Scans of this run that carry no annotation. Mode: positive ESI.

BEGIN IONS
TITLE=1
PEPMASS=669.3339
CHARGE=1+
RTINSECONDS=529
181.0269 19
189.0320 3
227.0480 3
245.0949 8
283.1106 13
313.1215 33
339.1740 3
353.1900 3
369.1845 100
383.1999 4
501.1472 4
557.2088 57
613.2718 95
669.3353 42
END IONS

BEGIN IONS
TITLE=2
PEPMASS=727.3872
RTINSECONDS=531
325.2677 5
341.3848 5
478.8307 8
597.4174 5
643.2144 5
666.7745 4
667.4550 15
669.4501 100
681.2833 8
683.2281 6
695.5731 4
701.4192 8
709.5470 8
718.1260 4
END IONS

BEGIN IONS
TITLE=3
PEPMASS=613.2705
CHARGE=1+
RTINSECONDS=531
181.0269 8
189.0321 5
195.0427 2
227.0480 6
245.0951 9
257.0587 3
283.1107 13
297.1271 2
313.1215 100
327.1374 3
369.1845 26
501.1465 8
557.2087 66
613.2719 25
END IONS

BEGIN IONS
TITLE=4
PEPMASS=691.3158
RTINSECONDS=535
184.0580 23
327.3199 17
561.3889 17
605.7289 15
631.2922 72
632.3167 16
633.3511 38
647.3884 31
655.1435 17
659.3961 19
672.5933 22
673.4483 100
674.5570 70
676.7483 18
END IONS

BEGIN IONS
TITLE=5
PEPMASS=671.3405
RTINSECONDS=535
195.0423 17
196.0469 5
283.2641 11
284.2684 6
313.1220 6
369.1843 26
370.1870 34
371.1910 17
558.2122 25
559.2133 31
613.2671 7
614.2745 58
615.2759 100
671.3383 99
END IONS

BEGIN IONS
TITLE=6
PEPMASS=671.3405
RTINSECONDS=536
283.1729 2
369.3404 3
371.2369 2
425.2414 2
439.2628 2
559.2858 3
597.4405 2
611.3616 9
613.2799 7
614.2795 28
615.2446 100
627.2815 3
653.3372 13
654.4294 12
END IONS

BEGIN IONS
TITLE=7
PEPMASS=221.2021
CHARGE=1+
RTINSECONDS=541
113.1057 8
133.1154 5
147.0994 7
151.1651 8
159.1345 5
161.1432 16
163.1865 26
165.1014 13
175.0701 22
177.1484 11
179.1792 15
193.2284 16
203.2328 100
204.2321 6
END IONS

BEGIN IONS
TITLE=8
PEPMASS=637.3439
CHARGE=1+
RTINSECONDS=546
165.0320 14
229.1001 3
239.0847 2
241.0639 7
297.1268 11
337.0260 2
353.1898 96
393.0888 5
469.1186 1
469.1600 2
525.1603 7
525.2271 22
581.2879 91
637.3461 100
END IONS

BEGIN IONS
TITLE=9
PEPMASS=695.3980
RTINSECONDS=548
184.0743 2
353.1894 5
581.2811 17
637.3444 100
695.3976 59
END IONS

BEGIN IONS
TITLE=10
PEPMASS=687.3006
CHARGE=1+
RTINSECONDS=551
147.1177 2
189.0320 1
189.1649 1
198.9932 20
239.0481 3
245.0950 2
275.0248 2
331.0877 25
387.1509 68
519.1128 15
575.1758 79
631.2385 100
687.3016 23
END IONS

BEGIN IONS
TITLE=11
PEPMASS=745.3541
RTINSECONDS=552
99.8835 5
133.0846 8
172.8309 6
184.0216 6
184.0741 100
185.0774 14
269.9998 6
429.8005 6
600.0256 7
702.5081 10
END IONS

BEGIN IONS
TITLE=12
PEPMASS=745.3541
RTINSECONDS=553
497.2675 6
615.4746 7
660.2634 6
666.8812 6
685.3419 33
686.4793 18
687.4185 12
701.6381 65
702.5778 100
706.9224 8
710.5832 8
713.5409 9
727.5172 83
728.7072 41
END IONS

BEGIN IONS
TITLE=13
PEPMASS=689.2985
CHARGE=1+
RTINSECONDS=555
198.9931 8
200.9900 16
331.0878 6
333.0848 19
387.1509 14
388.1541 18
389.1480 57
521.1103 12
575.1765 8
576.1788 26
577.1731 74
632.2418 36
633.2365 100
689.2998 24
END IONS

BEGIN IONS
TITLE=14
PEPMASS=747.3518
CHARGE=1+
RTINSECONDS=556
547.5155 11
559.9269 7
623.9595 7
631.2378 8
649.7123 5
662.1950 5
687.3304 44
688.3805 15
689.3466 7
703.5002 12
715.2951 6
729.6378 38
730.4375 100
738.7100 12
END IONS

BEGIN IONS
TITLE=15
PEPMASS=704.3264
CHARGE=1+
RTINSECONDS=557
177.1240 1
545.3611 2
575.1982 1
630.6904 2
643.3793 3
645.6152 2
657.5287 2
669.6885 2
672.1533 2
677.3948 1
686.4225 9
687.3605 100
688.2292 2
695.5554 5
END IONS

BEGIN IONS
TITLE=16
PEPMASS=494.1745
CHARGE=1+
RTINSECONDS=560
430.9694 7
433.2796 7
434.2797 21
435.2314 20
436.3379 7
445.2235 14
447.4526 7
449.4804 7
450.3026 12
457.4743 7
458.9780 14
475.3582 57
476.3987 88
477.3775 100
END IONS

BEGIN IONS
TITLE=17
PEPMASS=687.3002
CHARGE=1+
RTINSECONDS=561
147.1174 2
189.1646 1
198.9931 20
239.0480 2
245.0952 2
275.0239 2
331.0875 26
387.1507 68
519.1124 15
575.1754 80
631.2380 100
687.3012 23
END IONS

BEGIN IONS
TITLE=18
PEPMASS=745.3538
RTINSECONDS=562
595.2355 5
601.3110 5
615.6343 6
660.3599 5
685.3430 34
686.5783 12
701.4774 5
709.9213 5
713.4933 5
715.7402 5
724.4045 7
727.6193 100
728.7407 42
736.6301 7
END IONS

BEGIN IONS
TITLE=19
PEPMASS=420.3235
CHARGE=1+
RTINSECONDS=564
98.9780 11
181.1338 10
333.2555 11
335.1422 9
338.9670 14
343.1619 11
357.1664 8
361.0587 17
363.2817 9
384.3124 14
385.1472 23
401.3048 34
402.3151 92
403.2072 100
END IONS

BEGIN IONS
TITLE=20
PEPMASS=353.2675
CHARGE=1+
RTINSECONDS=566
265.1429 1
353.2684 100
END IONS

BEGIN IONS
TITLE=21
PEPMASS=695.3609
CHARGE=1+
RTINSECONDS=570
183.9901 100
185.0796 8
365.1857 7
456.3436 6
457.2031 7
565.3470 6
607.4296 6
635.4376 18
637.3408 16
639.4789 6
659.4680 5
663.6086 6
665.3817 10
677.4295 18
END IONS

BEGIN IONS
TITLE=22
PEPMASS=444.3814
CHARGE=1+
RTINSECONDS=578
285.0972 9
300.2708 6
340.9620 14
342.2834 34
359.1112 18
367.3693 7
384.2687 8
385.2625 9
401.3892 6
408.6591 6
409.4084 9
426.2887 30
427.2845 100
436.1938 8
END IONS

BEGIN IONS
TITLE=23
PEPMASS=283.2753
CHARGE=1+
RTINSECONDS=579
123.1483 2
133.1114 1
177.1297 2
199.1985 2
209.1905 2
210.2311 2
211.2344 5
223.1357 1
225.1934 1
247.2267 2
248.2383 4
265.2172 11
266.2854 100
283.2785 90
END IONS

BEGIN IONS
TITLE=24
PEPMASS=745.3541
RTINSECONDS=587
117.0921 4
133.0865 26
134.0893 2
177.1132 8
184.0738 2
387.1493 12
575.1740 11
631.2382 71
632.2417 16
633.2380 8
687.3008 100
688.3036 24
689.3000 10
745.3540 14
END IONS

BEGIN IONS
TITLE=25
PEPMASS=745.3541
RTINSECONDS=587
685.5374 2
687.3315 100
688.2732 7
727.5562 19
728.6003 15
END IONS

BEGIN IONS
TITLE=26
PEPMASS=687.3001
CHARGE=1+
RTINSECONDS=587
198.9939 49
331.0890 49
333.0861 13
387.1523 100
388.1556 32
389.1497 30
519.1148 22
575.1779 92
576.1810 44
577.1752 34
631.2406 90
632.2444 52
633.2386 38
687.3041 16
END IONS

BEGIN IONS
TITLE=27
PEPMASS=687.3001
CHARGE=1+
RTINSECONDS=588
388.0680 10
574.8923 2
576.0952 35
631.1946 62
631.8962 100
END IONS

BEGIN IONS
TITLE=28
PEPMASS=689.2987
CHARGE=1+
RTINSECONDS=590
198.9933 8
200.9902 16
331.0879 6
333.0852 20
387.1512 14
388.1546 18
389.1486 56
521.1108 13
575.1766 7
576.1795 25
577.1736 75
632.2424 33
633.2370 100
689.3006 24
END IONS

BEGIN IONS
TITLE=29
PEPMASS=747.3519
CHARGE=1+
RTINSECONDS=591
561.4283 1
618.2677 1
629.0436 1
687.3767 31
688.3437 62
689.3370 100
721.0183 2
729.5650 2
730.6295 1
739.1685 3
END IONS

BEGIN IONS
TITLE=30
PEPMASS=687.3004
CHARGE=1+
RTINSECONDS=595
147.1175 2
189.1648 1
198.9931 18
239.0479 2
245.0951 2
275.0245 2
331.0875 22
387.1507 62
519.1126 13
575.1754 74
631.2382 100
687.3014 23
END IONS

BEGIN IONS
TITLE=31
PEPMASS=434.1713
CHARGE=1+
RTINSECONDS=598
237.0582 25
311.1766 1
385.0964 100
385.7366 3
415.2573 2
417.0353 38
END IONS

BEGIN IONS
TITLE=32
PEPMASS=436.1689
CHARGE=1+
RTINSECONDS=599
125.9249 2
156.1002 2
163.0610 15
165.0576 7
190.1797 2
237.0804 81
238.0812 29
239.0769 100
304.3018 2
354.9660 2
387.1104 3
429.8712 2
END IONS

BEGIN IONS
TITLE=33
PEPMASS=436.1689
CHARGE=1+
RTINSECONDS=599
237.0680 9
238.0578 4
239.0664 15
386.2736 5
387.0994 100
417.4643 1
418.9797 41
END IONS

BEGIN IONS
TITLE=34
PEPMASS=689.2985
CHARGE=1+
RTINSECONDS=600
198.9932 8
200.9900 16
331.0876 6
333.0850 20
387.1510 13
388.1542 19
389.1482 56
521.1104 12
575.1759 7
576.1787 25
577.1733 72
632.2421 33
633.2364 100
689.3003 24
END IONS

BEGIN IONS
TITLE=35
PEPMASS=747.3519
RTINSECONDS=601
427.3209 2
517.3522 2
521.3826 2
613.3951 2
617.5664 2
643.2847 2
673.5654 3
678.7197 2
687.2817 18
688.4061 47
689.3831 100
729.6072 10
730.6274 7
738.9487 4
END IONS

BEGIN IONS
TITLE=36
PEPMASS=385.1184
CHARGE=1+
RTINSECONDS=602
146.0932 5
149.0456 12
150.0442 3
163.0613 100
164.0609 39
181.0720 21
182.0718 8
237.0810 4
238.0802 4
281.0526 11
282.0528 26
298.0481 6
299.0630 7
300.0634 19
END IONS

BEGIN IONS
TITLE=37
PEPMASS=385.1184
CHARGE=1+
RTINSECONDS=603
163.0705 100
164.0664 69
181.0481 7
182.0723 5
237.1348 1
238.0955 1
281.1303 2
282.0402 6
297.2090 1
300.1338 1
329.2219 2
368.2748 2
369.2732 5
END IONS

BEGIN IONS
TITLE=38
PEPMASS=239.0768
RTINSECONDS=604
111.1520 7
123.0592 7
133.1409 17
135.0336 5
140.1446 6
165.0435 6
179.1649 16
181.1595 30
183.1516 9
193.2009 30
197.1350 10
203.1809 11
221.1958 100
222.2521 11
END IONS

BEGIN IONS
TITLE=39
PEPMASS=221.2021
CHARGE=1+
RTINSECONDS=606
113.0282 10
123.1320 3
125.1632 6
150.1448 3
151.1869 9
161.0560 17
165.1646 3
179.1630 20
193.0787 15
203.2027 100
204.1688 15
206.1746 3
END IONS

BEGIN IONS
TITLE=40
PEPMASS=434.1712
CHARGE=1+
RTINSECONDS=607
237.0951 22
374.0710 1
384.1904 2
385.1707 100
415.7058 2
417.0227 42
END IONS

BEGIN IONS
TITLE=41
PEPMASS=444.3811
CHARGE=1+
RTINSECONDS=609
285.2697 9
312.0876 6
325.3875 15
341.0277 47
357.1708 5
359.0176 18
367.1899 9
384.1705 22
385.1360 5
387.2122 10
409.2188 16
426.3162 39
427.2176 100
427.9976 5
END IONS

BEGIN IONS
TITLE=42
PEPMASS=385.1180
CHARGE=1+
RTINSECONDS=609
104.0708 7
123.0420 3
146.0931 49
149.0454 11
163.0612 100
181.0721 20
237.0806 5
255.1220 4
281.0523 22
297.0467 3
299.0630 17
324.3272 3
329.2064 3
385.1168 5
END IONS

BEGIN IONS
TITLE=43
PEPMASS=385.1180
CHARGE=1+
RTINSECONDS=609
123.0059 6
163.0328 100
181.0231 9
255.1691 11
280.9904 10
311.3061 4
325.2651 7
327.1637 4
328.2019 6
329.2087 10
339.1137 4
341.1109 4
349.1221 4
367.1971 25
END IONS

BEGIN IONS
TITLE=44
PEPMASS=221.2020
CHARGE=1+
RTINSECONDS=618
109.1310 9
113.1154 9
125.1022 6
136.0469 8
161.1780 30
163.1500 20
164.2035 10
165.2029 20
175.1898 24
177.1469 14
179.1686 15
193.1331 12
203.1519 100
204.1756 17
END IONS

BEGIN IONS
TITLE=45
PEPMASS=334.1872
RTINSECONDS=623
101.1337 13
115.0971 7
149.1533 7
167.1382 8
169.1302 9
171.1212 12
204.1281 7
210.2294 7
212.1976 9
238.2612 12
257.1166 6
299.3331 20
316.2629 14
317.2642 100
END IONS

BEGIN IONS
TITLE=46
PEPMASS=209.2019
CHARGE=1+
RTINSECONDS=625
113.1286 5
139.1819 22
147.1262 5
149.1230 38
151.1465 16
152.1731 40
153.1580 8
163.1189 8
167.0166 36
173.1724 4
181.1977 8
182.1764 41
191.1957 100
206.2129 7
END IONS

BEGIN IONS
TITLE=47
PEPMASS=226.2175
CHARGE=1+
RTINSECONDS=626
86.0793 20
100.1033 21
140.1010 2
150.1939 8
164.9374 1
166.0811 18
167.1243 23
168.1815 3
169.2036 2
184.1469 2
190.2202 1
208.2161 12
209.2418 5
226.2170 100
END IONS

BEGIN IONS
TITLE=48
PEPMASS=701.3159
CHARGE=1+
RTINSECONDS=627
147.1179 2
198.9933 19
239.0480 2
275.0247 2
331.0879 21
387.1511 71
505.0967 16
533.1279 8
561.1599 79
589.1914 53
617.2222 54
645.2540 100
673.2856 10
701.3173 32
END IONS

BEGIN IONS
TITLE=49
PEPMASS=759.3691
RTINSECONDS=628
120.9666 37
219.1749 15
254.2485 15
279.1145 12
374.2075 62
375.2052 17
385.2755 22
407.2577 41
408.2587 22
505.2365 70
506.2441 37
635.2678 15
645.2552 73
701.3152 100
END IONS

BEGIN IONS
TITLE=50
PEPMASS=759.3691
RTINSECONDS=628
374.2248 11
375.2870 3
505.2827 35
506.2573 13
665.7524 3
683.6545 5
691.4617 3
699.0880 11
700.1215 6
701.4219 100
702.5115 6
703.5934 4
740.7249 3
741.5498 7
END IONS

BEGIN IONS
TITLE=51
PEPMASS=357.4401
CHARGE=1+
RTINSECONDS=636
113.1535 10
123.1171 10
183.1492 9
209.1320 21
211.2684 10
225.0744 11
265.2786 11
269.0117 14
283.1484 23
297.2061 21
311.3326 18
313.2602 13
325.1986 12
339.1520 100
END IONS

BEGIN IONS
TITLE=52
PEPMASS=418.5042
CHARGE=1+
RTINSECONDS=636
98.9756 2
117.0774 5
357.4420 8
375.4513 2
376.4573 100
377.4606 23
END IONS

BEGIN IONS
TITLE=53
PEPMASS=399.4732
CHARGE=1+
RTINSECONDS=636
104.0711 5
115.0729 100
123.0420 3
128.0826 3
146.0931 45
147.0968 10
165.0553 2
181.0854 3
195.1006 3
199.0737 16
209.0791 3
213.0558 25
214.0596 4
267.1224 8
END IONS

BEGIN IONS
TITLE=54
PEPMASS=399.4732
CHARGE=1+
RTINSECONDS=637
199.0794 12
267.1832 11
269.2088 6
299.1666 100
300.1306 5
311.3586 12
325.2948 5
339.3073 10
340.8812 8
353.2917 13
357.3401 4
363.4052 8
381.2456 40
382.3175 12
END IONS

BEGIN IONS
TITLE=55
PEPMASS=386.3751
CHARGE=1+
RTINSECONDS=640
255.1972 17
281.1563 6
282.1006 9
283.0892 7
323.1647 12
326.3364 17
327.3101 11
330.3029 11
331.2089 10
341.2946 9
350.2573 9
351.3806 9
368.3099 46
369.2197 100
END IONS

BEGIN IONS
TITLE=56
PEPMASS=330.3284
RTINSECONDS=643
311.3271 10
312.3401 100
313.3156 34
END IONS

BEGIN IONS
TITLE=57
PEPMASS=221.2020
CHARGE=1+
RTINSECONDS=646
109.1342 8
113.1379 7
125.0656 9
133.1629 6
151.1883 7
161.0197 19
163.2051 25
175.2090 21
177.0931 7
179.1736 17
185.1530 6
193.2014 16
203.1670 100
204.2495 11
END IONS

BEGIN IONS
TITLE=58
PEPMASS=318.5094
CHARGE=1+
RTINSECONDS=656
106.1404 14
125.1661 19
127.1627 100
134.1752 24
144.1281 12
258.0513 18
276.7059 24
300.2053 22
301.3620 43
END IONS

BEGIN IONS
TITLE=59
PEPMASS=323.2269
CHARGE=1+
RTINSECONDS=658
169.1714 9
179.1236 8
209.0959 14
223.2171 8
235.0803 12
249.0983 5
263.1063 28
265.2212 15
277.1847 15
279.2422 9
280.3374 8
287.2453 10
305.1598 100
306.1010 10
END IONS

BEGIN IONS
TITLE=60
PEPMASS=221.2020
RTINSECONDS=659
111.1383 5
125.0943 5
137.1596 8
151.1141 7
161.1893 15
163.1746 10
164.1267 5
175.0649 26
177.2017 4
188.9762 4
193.1229 6
203.1490 100
204.2213 8
END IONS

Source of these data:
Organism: Homo sapiens
Mass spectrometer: LTQ Velos ETD
Material: cerebrospinal fluid
Method: lipidomics LC-MS/MS positive mode
Clinical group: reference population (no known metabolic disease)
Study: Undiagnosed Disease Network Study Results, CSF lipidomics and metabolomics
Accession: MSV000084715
